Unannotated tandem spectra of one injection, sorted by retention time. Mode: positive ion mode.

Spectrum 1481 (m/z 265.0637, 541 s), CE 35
strong (>30%): 122.0712
medium (5-30%): 144.0475
weak (<5%): 81.0452

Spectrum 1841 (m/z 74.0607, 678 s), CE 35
strong (>30%): 58.0658
medium (5-30%): 50.1982 54.8969 58.9957 61.3509

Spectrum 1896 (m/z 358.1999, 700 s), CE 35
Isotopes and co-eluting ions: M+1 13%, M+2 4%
strong (>30%): 212.0946

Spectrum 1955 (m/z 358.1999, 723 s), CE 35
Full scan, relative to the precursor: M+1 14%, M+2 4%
strong (>30%): 212.0945

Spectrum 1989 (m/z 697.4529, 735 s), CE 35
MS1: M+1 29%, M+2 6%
strong (>30%): 175.1185

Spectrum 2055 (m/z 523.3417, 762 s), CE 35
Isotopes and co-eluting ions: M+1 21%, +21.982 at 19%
strong (>30%): 175.1187

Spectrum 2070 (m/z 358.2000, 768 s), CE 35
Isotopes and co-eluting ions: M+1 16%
strong (>30%): 212.0946

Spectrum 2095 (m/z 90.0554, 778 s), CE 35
strong (>30%): 72.0813
medium (5-30%): 70.0658 90.0557
weak (<5%): 86.9202

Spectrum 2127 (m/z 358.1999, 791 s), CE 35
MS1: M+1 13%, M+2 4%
strong (>30%): 212.0946

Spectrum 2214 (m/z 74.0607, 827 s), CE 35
strong (>30%): 58.0658
medium (5-30%): 56.7785

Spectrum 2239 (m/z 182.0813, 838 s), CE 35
strong (>30%): 96.0777 117.9819 135.9917 136.0752 182.0827
medium (5-30%): 56.9653 138.1022

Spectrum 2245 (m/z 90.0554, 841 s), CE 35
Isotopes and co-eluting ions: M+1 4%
strong (>30%): 72.0813
medium (5-30%): 70.0656 90.0551
weak (<5%): 53.9766

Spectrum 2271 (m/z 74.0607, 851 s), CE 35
strong (>30%): 58.0659
medium (5-30%): 55.8471 63.6281

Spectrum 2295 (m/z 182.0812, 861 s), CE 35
strong (>30%): 123.0442 135.9917 136.0754 165.0534 176.9749 182.0836
medium (5-30%): 60.0323 75.0365

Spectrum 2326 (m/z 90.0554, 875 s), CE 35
strong (>30%): 72.0813
medium (5-30%): 90.0555
weak (<5%): 70.0657 85.0689

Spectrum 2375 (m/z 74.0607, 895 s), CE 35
strong (>30%): 58.0660
medium (5-30%): 51.1278 52.0735 55.6861 56.3029 57.3673 58.0634 66.1439 70.6345

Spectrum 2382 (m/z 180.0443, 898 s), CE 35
strong (>30%): 117.9820 123.0436 135.9919 136.0755 154.0020 165.0539
medium (5-30%): 50.9391 64.9205 111.0399

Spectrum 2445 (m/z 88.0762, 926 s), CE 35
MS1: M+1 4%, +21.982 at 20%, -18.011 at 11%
strong (>30%): 72.0813
weak (<5%): 50.9339 51.3044 61.6706 70.0658 78.7280 80.5238 84.2681

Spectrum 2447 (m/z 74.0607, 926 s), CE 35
strong (>30%): 58.0659
medium (5-30%): 51.3866 52.6426 66.2273

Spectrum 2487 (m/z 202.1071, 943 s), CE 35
strong (>30%): 136.9497 138.0548 162.9294 175.1185 180.9395 186.9123
medium (5-30%): 78.8758 84.0450 133.9431 141.0903 142.0324 159.9957 169.0855 177.9915

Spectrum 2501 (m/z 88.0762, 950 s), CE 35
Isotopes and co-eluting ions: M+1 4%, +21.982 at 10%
strong (>30%): 72.0813
medium (5-30%): 70.0657
weak (<5%): 52.1101 55.6206 56.9122 57.3900 59.5006 63.6532 74.3857

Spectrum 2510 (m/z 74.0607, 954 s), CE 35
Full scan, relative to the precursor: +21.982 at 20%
strong (>30%): 58.0659
medium (5-30%): 70.0728

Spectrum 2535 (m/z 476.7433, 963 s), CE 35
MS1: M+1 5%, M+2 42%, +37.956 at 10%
strong (>30%): 176.8748
medium (5-30%): 314.7865

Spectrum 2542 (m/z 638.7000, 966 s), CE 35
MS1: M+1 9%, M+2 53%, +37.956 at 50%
strong (>30%): 176.8749
medium (5-30%): 314.7865

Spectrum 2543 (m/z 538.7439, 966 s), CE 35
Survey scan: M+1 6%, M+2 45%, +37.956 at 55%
strong (>30%): 176.8748
medium (5-30%): 314.7864

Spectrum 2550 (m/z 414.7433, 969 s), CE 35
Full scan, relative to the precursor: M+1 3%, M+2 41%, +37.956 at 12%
strong (>30%): 176.8749

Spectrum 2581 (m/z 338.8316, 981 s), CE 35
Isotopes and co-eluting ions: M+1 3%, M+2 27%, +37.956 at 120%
strong (>30%): 176.8749
weak (<5%): 94.9298

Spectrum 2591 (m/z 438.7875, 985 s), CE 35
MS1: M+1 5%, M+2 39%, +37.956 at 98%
strong (>30%): 176.8749

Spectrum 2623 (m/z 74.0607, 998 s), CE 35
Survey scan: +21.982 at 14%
strong (>30%): 58.0659
medium (5-30%): 50.8413 54.8581

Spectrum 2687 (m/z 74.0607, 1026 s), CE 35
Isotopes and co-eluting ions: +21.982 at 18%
strong (>30%): 58.0658
medium (5-30%): 53.2174 63.0730

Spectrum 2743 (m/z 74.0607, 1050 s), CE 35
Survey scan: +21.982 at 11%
strong (>30%): 58.0658
medium (5-30%): 51.3355 64.5083 66.1597 66.7409

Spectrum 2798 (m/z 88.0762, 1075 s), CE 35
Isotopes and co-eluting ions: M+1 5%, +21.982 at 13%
strong (>30%): 72.0813
medium (5-30%): 70.0656
weak (<5%): 57.3624 61.2806 63.6048 70.6378 72.0444 81.3501

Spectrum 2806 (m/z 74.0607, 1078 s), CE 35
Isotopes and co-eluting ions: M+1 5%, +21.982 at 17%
strong (>30%): 58.0659
medium (5-30%): 54.3282 55.9459 61.3505 72.5277

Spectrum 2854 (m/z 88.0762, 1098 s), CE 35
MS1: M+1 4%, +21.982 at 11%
strong (>30%): 72.0813
medium (5-30%): 70.0656
weak (<5%): 62.2688 66.9870 78.7537

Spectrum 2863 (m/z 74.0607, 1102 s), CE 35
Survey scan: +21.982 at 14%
strong (>30%): 58.0659
medium (5-30%): 51.3154 51.5604 55.5391 56.0463 58.6940 60.9578 64.3597 64.8404 67.0013 67.9540 68.4157 68.9777 70.3009

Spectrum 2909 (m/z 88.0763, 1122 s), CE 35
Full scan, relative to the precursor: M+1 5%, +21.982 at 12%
strong (>30%): 72.0813
weak (<5%): 59.7797 60.6952 61.9544 64.1487 66.4623 70.0657 75.4285

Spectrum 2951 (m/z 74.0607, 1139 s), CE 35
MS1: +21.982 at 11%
strong (>30%): 58.0658
medium (5-30%): 51.0862 53.3534 55.4100 70.7985

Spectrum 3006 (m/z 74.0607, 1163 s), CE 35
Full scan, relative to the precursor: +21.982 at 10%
strong (>30%): 58.0659
medium (5-30%): 57.0902 66.8467

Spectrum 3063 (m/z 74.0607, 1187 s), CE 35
strong (>30%): 58.0657
medium (5-30%): 59.7548

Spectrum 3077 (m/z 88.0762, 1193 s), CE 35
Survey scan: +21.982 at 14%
strong (>30%): 72.0813
medium (5-30%): 70.0656
weak (<5%): 60.6894 71.3633

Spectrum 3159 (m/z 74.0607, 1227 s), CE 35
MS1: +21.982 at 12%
strong (>30%): 58.0660
medium (5-30%): 56.7438 58.4628 59.1552 59.1893 61.6088 66.5472 69.3803

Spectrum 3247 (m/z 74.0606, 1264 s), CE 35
strong (>30%): 58.0658
medium (5-30%): 59.3643 72.1987

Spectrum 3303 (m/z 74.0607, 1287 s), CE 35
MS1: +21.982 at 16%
strong (>30%): 58.0658
medium (5-30%): 70.4815

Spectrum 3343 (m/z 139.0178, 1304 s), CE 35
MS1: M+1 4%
strong (>30%): 56.9655
medium (5-30%): 74.9757 96.0236 97.9918 116.0017 122.0601 122.0717 134.0125
weak (<5%): 83.9572 89.0600 121.1010

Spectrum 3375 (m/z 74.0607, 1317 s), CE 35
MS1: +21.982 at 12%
strong (>30%): 51.3408 56.2152 58.0660

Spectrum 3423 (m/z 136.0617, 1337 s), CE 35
strong (>30%): 136.0614
medium (5-30%): 91.0548
weak (<5%): 90.0375

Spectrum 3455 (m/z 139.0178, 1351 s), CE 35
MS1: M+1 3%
strong (>30%): 56.9655
medium (5-30%): 96.0240 97.9918 111.1462 116.0024 122.0602 122.0714 127.0082 128.9087 134.0128
weak (<5%): 60.9656 121.0675

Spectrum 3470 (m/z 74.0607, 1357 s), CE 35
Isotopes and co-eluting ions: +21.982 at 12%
strong (>30%): 58.0658
medium (5-30%): 60.2751 60.6259

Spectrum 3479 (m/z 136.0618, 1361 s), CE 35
strong (>30%): 136.0615
medium (5-30%): 91.0546
weak (<5%): 90.0378

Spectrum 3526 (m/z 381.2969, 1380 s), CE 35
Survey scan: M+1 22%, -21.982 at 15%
strong (>30%): 214.1154 234.0772 308.1298 381.2979
medium (5-30%): 230.1537 265.1224 340.3586 343.8414

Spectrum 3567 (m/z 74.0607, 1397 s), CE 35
strong (>30%): 58.0658
medium (5-30%): 71.6778

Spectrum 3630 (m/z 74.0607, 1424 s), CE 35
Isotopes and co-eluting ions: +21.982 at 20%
strong (>30%): 58.0659
medium (5-30%): 62.0675

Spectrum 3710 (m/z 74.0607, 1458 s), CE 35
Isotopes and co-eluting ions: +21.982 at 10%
strong (>30%): 58.0659 61.0027 68.7055

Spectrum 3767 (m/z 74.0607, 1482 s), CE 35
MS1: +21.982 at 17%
strong (>30%): 54.9955 58.0658

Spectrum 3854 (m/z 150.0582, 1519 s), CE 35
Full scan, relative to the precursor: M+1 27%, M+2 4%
strong (>30%): 102.0554 104.0530 133.0320
medium (5-30%): 56.0501 96.1128 132.0648 132.1019 150.0564

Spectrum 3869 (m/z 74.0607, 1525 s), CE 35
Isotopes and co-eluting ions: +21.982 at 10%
strong (>30%): 58.0658
medium (5-30%): 54.4980 61.1593 63.3416 64.2009

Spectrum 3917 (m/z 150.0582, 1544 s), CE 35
strong (>30%): 104.0531 133.0321
medium (5-30%): 56.0503 132.1023 150.0548

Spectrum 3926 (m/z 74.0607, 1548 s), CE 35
strong (>30%): 57.0245 58.0659 65.6807 67.8496

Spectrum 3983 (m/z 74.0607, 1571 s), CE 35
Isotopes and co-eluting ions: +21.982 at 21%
strong (>30%): 58.0659
medium (5-30%): 56.1302 66.5536

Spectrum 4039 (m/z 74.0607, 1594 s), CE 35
strong (>30%): 51.5953 58.0659

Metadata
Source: Saccharomyces cerevisiae
Instrument: Thermo Q Exactive Orbitrap
Extract: 80% methanol
Material: yeast cells
Medium: yeast Synthetic Complete Medium
Genotype: wild type
Study: A pathogenic role for histone H3 copper reductase activity in a yeast model of Friedreich’s Ataxia
Accession: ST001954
